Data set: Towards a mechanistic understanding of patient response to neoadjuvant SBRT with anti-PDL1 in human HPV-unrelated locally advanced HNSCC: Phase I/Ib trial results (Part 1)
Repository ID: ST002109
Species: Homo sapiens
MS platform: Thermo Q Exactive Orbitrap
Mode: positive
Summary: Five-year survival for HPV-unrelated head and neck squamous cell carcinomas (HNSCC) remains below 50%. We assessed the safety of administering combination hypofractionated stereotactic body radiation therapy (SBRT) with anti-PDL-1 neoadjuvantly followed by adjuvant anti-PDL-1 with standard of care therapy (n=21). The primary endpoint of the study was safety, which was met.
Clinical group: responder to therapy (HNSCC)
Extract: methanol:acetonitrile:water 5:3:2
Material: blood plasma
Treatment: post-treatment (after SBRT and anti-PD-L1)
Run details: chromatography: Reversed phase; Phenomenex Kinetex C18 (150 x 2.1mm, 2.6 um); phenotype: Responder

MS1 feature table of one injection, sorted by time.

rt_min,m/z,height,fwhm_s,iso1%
1.20,202.107,2.0e4,3,-
1.20,129.055,1.2e5,7,-
1.20,192.065,4.4e4,23,-
1.20,118.065,3.3e4,34,-
1.20,539.146,2.8e4,18,-
1.20,389.973,2.8e4,7,-
1.20,129.102,2.6e4,8,-
1.20,172.169,2.5e4,22,-
1.21,135.003,8.7e4,38,-
1.21,159.065,2.2e4,2,-
1.21,224.128,2.0e4,4,-
1.22,127.058,2.3e4,5,-
1.24,128.062,3.2e4,59,-
1.25,163.112,2.1e4,4,-
1.25,485.112,1.9e4,3,-
1.25,197.992,3.4e4,26,-
1.25,613.163,2.2e4,5,-
1.25,406.138,2.2e4,5,-
1.25,161.969,2.1e4,5,-
1.25,142.123,1.8e4,3,-
1.25,154.123,1.7e4,3,-
1.26,75.056,1.9e5,68,-
1.26,91.028,6.9e4,41,-
1.26,103.087,3.0e4,25,-
1.26,166.050,2.7e4,15,-
1.26,80.025,2.4e4,13,-
1.26,141.102,2.3e4,2,-
1.26,155.974,2.2e4,3,-
1.27,87.092,8.2e4,42,-
1.27,123.049,2.2e4,5,-
1.27,132.004,2.1e4,7,-
1.28,131.049,2.4e4,15,-
1.28,129.018,2.0e4,4,-
1.29,595.135,2.6e4,21,-
1.30,92.523,2.6e4,12,-
1.32,140.082,3.4e4,51,-
1.32,359.028,2.3e4,4,-
1.33,209.092,1.6e5,20,-
1.33,129.055,1.1e5,5,-
1.33,94.066,3.8e4,48,-
1.33,221.117,2.7e4,23,-
1.33,200.201,2.5e4,20,-
1.33,109.065,2.4e4,11,-
1.33,141.102,2.4e4,6,-
1.33,76.076,2.3e4,11,-
1.33,211.133,2.3e4,4,-
1.33,159.964,2.3e4,2,-
1.33,168.055,2.0e4,4,-
1.33,142.123,1.9e4,3,-
1.34,88.024,1.9e5,48,-
1.35,79.019,2.5e5,48,-
1.35,337.074,3.4e4,31,-
1.35,214.004,2.5e4,11,-
1.35,180.102,2.4e4,3,-
1.35,175.086,2.3e4,4,-
1.35,172.169,2.1e4,5,-
1.36,82.538,2.1e5,53,-
1.36,117.055,8.0e4,66,-
1.36,159.101,2.6e4,27,-
1.36,179.107,2.4e4,20,-
1.36,125.043,2.4e4,21,-
1.36,168.102,2.4e4,4,-
1.36,73.029,2.3e4,20,-
1.36,109.029,2.1e4,4,-
1.36,135.945,1.9e4,6,-
1.37,100.025,6.6e4,49,-
1.37,133.101,2.4e4,21,-
1.37,98.513,1.8e5,53,-
1.37,80.026,2.5e4,3,-
1.39,120.024,2.2e5,46,-
1.39,129.139,2.9e4,2,-
1.39,161.969,2.4e4,6,-
1.39,163.112,2.3e4,9,-
1.39,129.102,1.8e4,2,-
1.39,128.019,1.3e5,47,-
1.39,129.055,1.1e5,3,-
1.39,360.150,6.1e4,30,-
1.39,122.019,5.9e4,47,-
1.39,357.066,2.4e4,5,-
1.39,658.224,2.4e4,2,-
1.39,125.038,2.3e4,5,-
1.41,71.050,2.2e4,11,-
1.41,159.965,2.1e4,3,-
1.42,103.039,7.0e4,59,-
1.42,301.141,3.5e4,41,-
1.42,140.034,3.4e4,49,-
1.42,389.973,2.8e4,14,-
1.42,150.077,2.6e4,18,-
1.42,241.179,2.4e4,2,-
1.43,176.013,1.3e5,44,-
1.43,159.969,9.8e4,48,-
1.43,184.985,8.5e4,44,-
1.43,227.982,7.3e4,43,-
1.43,185.983,4.1e4,49,-
1.43,83.537,3.7e4,45,-
1.43,83.050,3.5e4,58,-
1.43,305.179,2.9e4,4,-
1.43,196.097,2.5e4,8,-
1.43,594.157,2.5e4,4,-
1.43,115.029,2.4e4,4,-
1.43,485.112,2.1e4,5,-
1.43,120.981,4.9e4,22,-
1.43,171.076,2.4e4,7,-
1.43,113.096,2.3e4,7,-
1.45,110.009,4.1e4,51,-
1.45,168.055,2.2e4,3,-
1.45,109.065,2.1e4,4,-
1.45,204.967,3.9e4,43,-
1.45,113.108,2.5e4,5,-
1.46,411.093,3.3e4,15,-
1.46,138.986,2.3e4,3,-
1.47,148.977,1.5e5,43,-
1.47,102.971,5.7e4,50,-
1.47,149.071,3.7e4,53,-
1.47,109.076,3.4e4,57,-
1.47,200.201,2.5e4,4,-
1.47,171.993,2.3e5,41,-
1.47,186.956,2.3e5,43,-
1.47,200.972,1.6e5,57,-
1.47,141.959,1.2e5,52,-
1.47,131.974,8.9e4,51,-
1.47,156.966,5.0e4,36,-
1.47,154.967,3.1e4,45,-
1.47,166.943,3.0e4,22,-
1.47,204.123,2.9e4,4,-
1.47,188.128,2.8e4,43,-
1.47,359.028,2.5e4,11,-
1.47,241.179,2.5e4,5,-
1.47,130.017,2.3e4,2,-
1.47,150.055,2.1e4,7,-
1.48,176.972,2.1e5,45,-
1.48,263.087,1.1e5,11,-
1.48,332.119,6.5e4,39,-
1.48,186.981,4.2e4,43,-
1.48,85.040,3.2e4,39,-
1.48,83.038,3.1e4,43,-
1.48,150.091,2.3e4,3,-
1.49,70.013,8.7e4,53,-
1.49,162.998,4.7e4,29,-
1.49,140.011,3.0e4,4,-
1.49,129.091,2.6e4,31,-
1.49,99.056,1.4e5,68,-
1.49,140.071,6.5e4,56,-
1.49,435.170,5.1e4,8,-
1.49,102.013,4.8e4,45,-
1.49,197.117,3.0e4,6,-
1.49,224.128,2.9e4,2,-
1.50,183.138,4.6e4,63,-
1.50,94.547,3.8e4,42,-
1.50,88.113,3.3e4,18,-
1.50,225.185,2.8e4,41,-
1.51,109.522,3.3e4,10,-
1.51,263.149,2.7e4,33,-
1.51,100.012,2.4e4,3,-
1.51,227.102,8.8e4,11,-
1.51,658.224,2.8e4,7,-
1.51,125.038,2.5e4,3,-
1.51,168.055,2.1e4,4,-
1.51,168.102,2.1e4,7,-
1.52,139.982,2.2e5,33,-
1.52,434.169,1.6e5,26,-
1.52,99.045,1.4e5,68,-
1.52,130.966,1.1e5,44,-
1.52,390.111,8.5e4,65,-
1.52,510.185,4.0e4,40,-
1.52,181.988,3.0e4,13,-
1.52,305.179,2.9e4,3,-
1.52,130.159,2.7e4,7,-
1.52,539.145,2.7e4,5,-
1.52,211.133,2.4e4,4,-
1.52,129.102,2.4e4,6,-
1.52,154.123,2.4e4,9,-
1.52,762.178,2.2e4,4,-
1.54,137.071,3.0e4,41,-
1.57,286.008,2.9e4,3,-
1.57,69.071,2.5e4,8,-
1.57,118.032,2.4e4,3,-
1.58,167.055,2.1e5,59,-
1.58,224.063,1.4e5,69,-
1.58,465.127,8.2e4,27,-
1.58,187.000,7.4e4,7,-
1.58,537.149,7.1e4,30,-
1.58,261.039,6.4e4,4,-
1.58,315.092,6.3e4,48,-
1.58,299.079,5.9e4,35,-
1.58,280.162,5.6e4,64,-
1.58,306.014,5.1e4,10,-
1.58,215.042,4.9e4,11,-
1.58,140.995,3.5e4,4,-
1.58,167.977,3.5e4,23,-
1.58,406.138,3.3e4,12,-
1.58,256.060,3.2e4,7,-
1.58,75.045,3.1e4,7,-
1.58,121.040,3.1e4,10,-
1.58,324.001,2.9e4,4,-
1.58,174.128,2.8e4,39,-
1.58,201.148,2.7e4,33,-
1.58,367.991,2.7e5,14,10
1.58,257.074,2.0e5,7,-
1.58,480.157,1.6e5,66,37
1.58,630.192,1.5e5,66,-
1.58,244.014,1.2e5,15,-
1.58,221.051,1.1e5,13,-
1.58,323.980,1.0e5,12,-
1.58,156.042,8.6e4,3,-
1.58,206.139,6.3e4,7,-
1.58,309.985,4.9e4,6,-
1.58,220.118,4.7e4,19,-
1.58,168.123,4.6e4,22,-
1.58,544.070,4.3e4,8,-
1.58,382.989,3.9e4,12,-
1.58,297.019,3.4e4,8,-
1.58,305.030,3.4e4,10,-
1.58,216.048,3.3e4,7,-
1.58,194.081,3.1e4,41,-
1.58,357.066,3.0e4,10,-
1.58,227.022,3.0e4,5,-
1.58,217.105,3.0e4,4,-
1.58,101.035,2.8e4,47,-
1.58,595.135,2.7e4,5,-
1.58,197.117,2.5e4,5,-
1.58,109.065,2.4e4,5,-
1.58,112.062,2.3e4,3,-
1.59,128.071,2.6e5,69,-
1.59,111.056,1.3e5,68,-
1.59,141.091,8.4e4,67,-
1.59,389.973,3.7e4,6,-
1.59,126.066,3.6e4,59,-
1.59,190.993,3.4e4,23,-
1.59,325.977,3.3e4,8,-
1.59,510.185,3.3e4,3,-
1.59,137.071,3.0e4,7,-
1.59,164.070,2.9e4,35,-
1.59,184.097,2.8e4,39,-
1.59,667.175,2.7e4,9,-
1.61,199.133,3.7e4,59,-
1.61,221.117,3.6e4,7,-
1.61,536.165,3.5e4,13,-
1.61,594.158,3.5e4,9,-
1.61,237.221,2.8e4,6,-
1.61,113.096,2.7e4,2,-
1.62,88.040,2.6e5,21,-
1.62,374.097,2.9e4,36,-
1.62,331.283,2.4e4,3,-
1.63,149.045,1.0e5,61,-
1.63,227.063,6.4e4,14,-
1.63,520.139,3.0e4,10,-
1.63,269.247,2.9e4,48,-
1.63,179.107,2.7e4,7,-
1.63,148.097,2.6e4,3,-
1.63,168.102,2.6e4,4,-
1.63,147.056,7.1e4,64,-
1.63,167.070,5.4e4,64,-
1.64,207.033,3.3e4,27,-
1.64,253.216,3.2e4,40,-
1.64,172.169,2.8e4,14,-
1.64,193.122,2.5e4,8,-
1.64,406.138,2.5e4,3,-
1.64,135.080,7.7e4,64,-
1.64,121.040,6.0e4,6,-
1.64,196.097,2.8e4,2,-
1.65,167.081,2.9e4,20,-
1.66,165.091,2.6e4,7,-
1.67,194.117,2.7e5,3,-
1.69,289.007,3.1e4,2,-
1.69,187.096,1.6e5,69,-
1.69,129.055,1.5e5,22,-
1.69,324.217,1.2e5,27,-
1.69,355.025,1.2e5,7,-
1.69,175.031,1.1e5,6,-
1.69,363.035,9.3e4,13,-
1.69,469.177,8.9e4,7,-
1.69,129.102,7.0e4,3,-
1.69,354.012,5.9e4,5,-
1.69,209.053,5.3e4,9,-
1.69,208.133,5.3e4,1,-
1.69,286.008,3.6e4,2,-
1.69,336.018,3.4e4,3,-
1.69,263.149,3.1e4,3,-
1.69,113.024,3.0e4,4,-
1.70,157.083,2.6e5,2,-
1.70,135.102,2.6e5,2,-
1.70,522.089,2.5e5,12,27
1.70,179.091,1.9e5,17,-
1.70,178.084,1.5e5,14,-
1.70,160.080,1.4e5,9,-
1.70,117.091,1.4e5,2,-
1.70,370.023,1.2e5,7,-
1.70,166.026,7.3e4,5,-
1.70,584.205,7.0e4,8,-
1.70,241.216,6.4e4,65,-
1.70,170.081,5.6e4,64,-
1.70,141.055,5.2e4,3,-
1.70,209.153,3.8e4,12,-
1.70,232.154,2.6e5,2,-
1.70,556.173,1.5e5,58,-
1.70,464.083,9.5e4,14,-
1.70,152.128,9.0e4,2,-
1.70,247.129,7.8e4,2,-
1.70,217.105,7.0e4,5,-
1.70,334.113,5.7e4,1,-
1.70,513.094,5.7e4,6,-
1.70,539.146,2.7e4,5,-
1.71,166.086,1.8e5,4,-
1.71,146.117,1.7e5,4,-
1.71,240.180,1.3e5,4,-
1.71,100.113,1.0e5,5,-
1.71,120.081,7.9e4,4,-
1.71,192.138,5.6e4,2,-
1.71,233.138,5.4e4,60,-
1.71,122.060,4.1e4,35,-
1.72,126.091,1.4e5,3,-
1.72,261.130,1.2e5,1,-
1.72,115.076,8.7e4,67,-
1.72,150.128,8.3e4,3,-
1.72,89.507,6.1e4,6,-
1.72,125.108,5.6e4,2,-
1.72,281.051,5.3e4,44,-
1.73,227.079,2.8e5,1,-
1.73,550.099,2.3e5,1,-
1.73,206.094,1.6e5,1,-
1.73,275.110,1.5e5,1,-
1.73,170.060,1.4e5,1,-
1.73,109.102,1.3e5,67,-
1.73,143.073,1.0e5,1,-
1.73,133.086,9.8e4,4,-
1.73,95.061,9.3e4,4,-
1.73,89.060,9.0e4,6,-
1.73,168.065,6.6e4,17,-
1.73,196.097,6.6e4,3,-
1.73,224.128,5.6e4,3,-
1.73,81.521,2.7e5,7,-
1.73,147.076,2.4e5,11,-
1.73,137.096,2.3e5,2,-
1.73,355.069,2.1e5,28,31
1.73,130.065,2.1e5,1,-
1.73,165.031,2.0e5,68,-
1.73,508.188,1.9e5,6,51
1.73,247.092,1.8e5,6,-
1.73,155.107,1.7e5,2,-
1.73,124.087,1.7e5,7,-
1.73,378.041,1.7e5,7,-
1.73,354.040,1.6e5,9,-
1.73,583.207,1.4e5,4,-
1.73,369.024,1.4e5,5,-
1.73,95.086,1.4e5,3,-
1.73,264.180,1.2e5,4,-
1.73,229.118,1.2e5,2,-
1.73,464.130,1.2e5,53,-
1.73,195.113,1.2e5,2,-
1.73,225.060,1.1e5,67,-
1.73,299.061,1.0e5,66,-
1.73,208.039,9.8e4,6,-
1.73,657.226,9.6e4,2,62
1.73,610.183,9.1e4,5,-
1.73,703.213,8.8e4,5,59
1.73,122.097,8.5e4,4,-
1.73,631.192,8.1e4,5,-
1.73,227.200,8.0e4,6,-
1.73,196.154,7.8e4,8,-
1.73,393.001,7.1e4,6,-
1.73,109.522,7.0e4,6,-
1.73,225.043,6.9e4,3,-
1.73,139.087,6.7e4,4,-
1.73,171.102,5.4e4,12,-
1.73,151.075,5.3e4,65,-
1.73,228.232,5.0e4,8,-
1.73,538.147,4.9e4,21,-
1.73,158.037,4.6e4,7,-
1.73,94.066,4.5e4,4,-
1.73,612.162,4.4e4,27,-
1.73,264.090,4.3e4,6,-
1.73,174.112,4.2e4,4,-
1.73,181.988,3.6e4,4,-
1.74,582.207,2.2e5,6,-
1.74,178.134,2.0e5,1,-
1.74,331.053,2.0e5,7,-
1.74,217.082,1.9e5,7,-
1.74,295.129,1.9e5,1,-
1.74,331.044,1.6e5,6,-
1.74,191.103,1.3e5,6,-
1.74,656.225,1.2e5,5,-
1.74,244.154,1.2e5,1,-
1.74,143.081,1.2e5,6,-
1.74,276.004,1.1e5,5,-
1.74,383.983,1.0e5,3,-
1.74,127.050,1.0e5,7,-
1.74,175.071,1.0e5,6,-
1.74,580.094,9.6e4,7,-
1.74,143.107,9.3e4,2,-
1.74,557.173,7.1e4,5,-
1.74,169.086,7.1e4,48,-
1.74,285.040,6.9e4,5,-
1.74,143.070,6.6e4,4,-
1.74,183.102,6.5e4,4,-
1.74,629.104,6.4e4,5,-
1.74,156.102,5.9e4,5,-
1.74,391.108,5.4e4,6,-
1.74,268.978,5.1e4,6,-
1.74,122.071,5.0e4,52,-
